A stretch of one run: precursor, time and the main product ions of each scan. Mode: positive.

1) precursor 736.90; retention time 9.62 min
50-100%: [226.95]
20-50%: [158.96 / 362.92 / 430.91]
5-20%: [227.95 / 265.96 / 294.93 / 300.91 / 363.23 / 363.93 / 381.29 / 401.94 / 434.91 / 498.91 / 566.89 / 634.87 / 702.85 / 733.30]
0-5%: [110.41 / 148.46 / 278.91 / 543.05]

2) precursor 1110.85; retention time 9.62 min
50-100%: [226.95 / 362.92 / 430.92 / 498.90 / 566.89 / 702.87]
20-50%: [634.87 / 770.85 / 771.84 / 838.84 / 906.82 / 906.83 / 974.83]
5-20%: [158.97 / 227.96 / 363.92 / 431.92 / 567.88 / 703.89 / 839.84 / 1042.82 / 1085.53]

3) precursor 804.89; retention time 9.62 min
50-100%: [226.95]
20-50%: [362.93 / 430.91]
5-20%: [158.96 / 227.95 / 294.94 / 432.92 / 498.90 / 537.89 / 566.89 / 634.88 / 702.86 / 763.56 / 770.85]
0-5%: [88.67 / 106.94 / 228.95 / 265.96 / 363.93 / 401.94 / 469.92 / 635.88]

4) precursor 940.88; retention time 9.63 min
50-100%: [226.95 / 430.91]
20-50%: [362.93 / 498.90 / 702.86]
5-20%: [46.49 / 158.96 / 168.34 / 265.96 / 294.94 / 431.92 / 465.23 / 500.91 / 566.89 / 634.87 / 635.88 / 636.88 / 770.85 / 772.85 / 838.83 / 839.83 / 906.81]

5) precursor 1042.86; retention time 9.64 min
50-100%: [226.95 / 362.93 / 430.91]
20-50%: [158.96 / 498.90 / 566.89 / 634.87 / 702.86 / 770.85 / 906.82]
5-20%: [227.95 / 294.94 / 430.96 / 567.90 / 635.89 / 703.86 / 771.84 / 772.83 / 838.84 / 839.84 / 974.82 / 1009.32]

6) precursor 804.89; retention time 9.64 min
50-100%: [226.95 / 430.91]
20-50%: [158.96 / 362.93 / 498.90 / 702.86]
5-20%: [215.67 / 227.95 / 265.96 / 294.94 / 401.93 / 431.92 / 566.89 / 566.99 / 634.87 / 635.88 / 770.86 / 771.85]
0-5%: [314.28 / 362.98 / 605.90 / 703.86]

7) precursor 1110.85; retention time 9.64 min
50-100%: [226.95]
20-50%: [158.96 / 362.93 / 430.91]
5-20%: [294.94 / 431.91 / 498.90 / 566.88 / 634.87 / 702.86 / 770.85]
0-5%: [227.95 / 228.95 / 500.91 / 1110.80]

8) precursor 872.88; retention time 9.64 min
50-100%: [226.95]
20-50%: [362.92 / 430.92 / 702.86]
5-20%: [140.18 / 158.96 / 227.96 / 265.97 / 294.94 / 363.93 / 469.93 / 498.90 / 566.89 / 634.87 / 635.87 / 635.90 / 733.32 / 770.85 / 771.88 / 838.84]
0-5%: [201.51 / 228.95]

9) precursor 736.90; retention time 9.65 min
50-100%: [226.95 / 430.91]
20-50%: [158.96 / 362.92]
5-20%: [294.94 / 363.92 / 401.93 / 431.89 / 498.90 / 566.89 / 634.88 / 702.86]
0-5%: [185.57 / 227.95 / 294.97 / 364.94 / 398.13 / 431.92 / 636.89]

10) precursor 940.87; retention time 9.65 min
50-100%: [226.95 / 362.93 / 430.91]
20-50%: [158.96 / 294.94 / 498.90 / 566.89 / 634.88 / 838.83]
5-20%: [123.32 / 226.17 / 393.02 / 470.96 / 499.88 / 559.90 / 635.87 / 702.87 / 770.84 / 770.89 / 906.82 / 929.63 / 937.55]

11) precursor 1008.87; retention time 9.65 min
50-100%: [226.95 / 430.92]
20-50%: [158.96 / 362.93 / 566.89 / 702.85]
5-20%: [183.42 / 227.96 / 294.93 / 294.96 / 365.10 / 431.92 / 498.90 / 566.47 / 634.88 / 703.86 / 770.74 / 770.84 / 838.85 / 872.83 / 906.82 / 974.81]

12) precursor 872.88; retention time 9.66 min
50-100%: [226.95 / 430.91]
20-50%: [158.97 / 362.93 / 498.90 / 566.90 / 702.86]
5-20%: [48.29 / 99.57 / 242.93 / 244.94 / 265.97 / 432.93 / 442.87 / 456.90 / 512.08 / 567.92 / 634.88 / 770.84 / 830.83 / 838.85 / 839.86]

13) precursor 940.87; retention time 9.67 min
50-100%: [226.95]
20-50%: [70.14 / 227.95 / 362.92 / 430.91 / 566.89 / 770.85]
5-20%: [158.97 / 242.93 / 264.89 / 294.95 / 320.87 / 341.07 / 452.17 / 465.21 / 469.91 / 500.93 / 634.87 / 804.82 / 839.82 / 883.52 / 906.82]

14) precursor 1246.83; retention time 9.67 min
50-100%: [226.95]
20-50%: [430.92 / 838.82 / 974.81]
5-20%: [46.23 / 158.97 / 234.93 / 242.93 / 263.29 / 280.88 / 362.96 / 470.91 / 498.92 / 566.89 / 592.87 / 605.15 / 634.87 / 671.17 / 684.74 / 696.70 / 702.86 / 1053.55]

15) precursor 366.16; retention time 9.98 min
50-100%: [53.03 / 82.49 / 172.86 / 202.75 / 221.94 / 222.90 / 230.43 / 239.87 / 241.89 / 243.10 / 244.34 / 262.84 / 279.85 / 297.86 / 298.87 / 308.21 / 317.35 / 321.84 / 325.14 / 327.16 / 345.38 / 366.21]

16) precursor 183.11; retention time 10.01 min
50-100%: [97.97]
20-50%: [113.96 / 118.95 / 141.96]
5-20%: [48.48 / 49.28 / 49.40 / 51.99 / 57.42 / 69.31 / 85.02 / 99.94 / 100.93 / 101.94 / 102.95 / 105.07 / 112.98 / 116.97 / 121.94 / 136.95 / 151.98 / 165.02]

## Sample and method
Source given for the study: LapTop
Instrument: maXis
Study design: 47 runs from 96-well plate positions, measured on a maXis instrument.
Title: LapTop v2
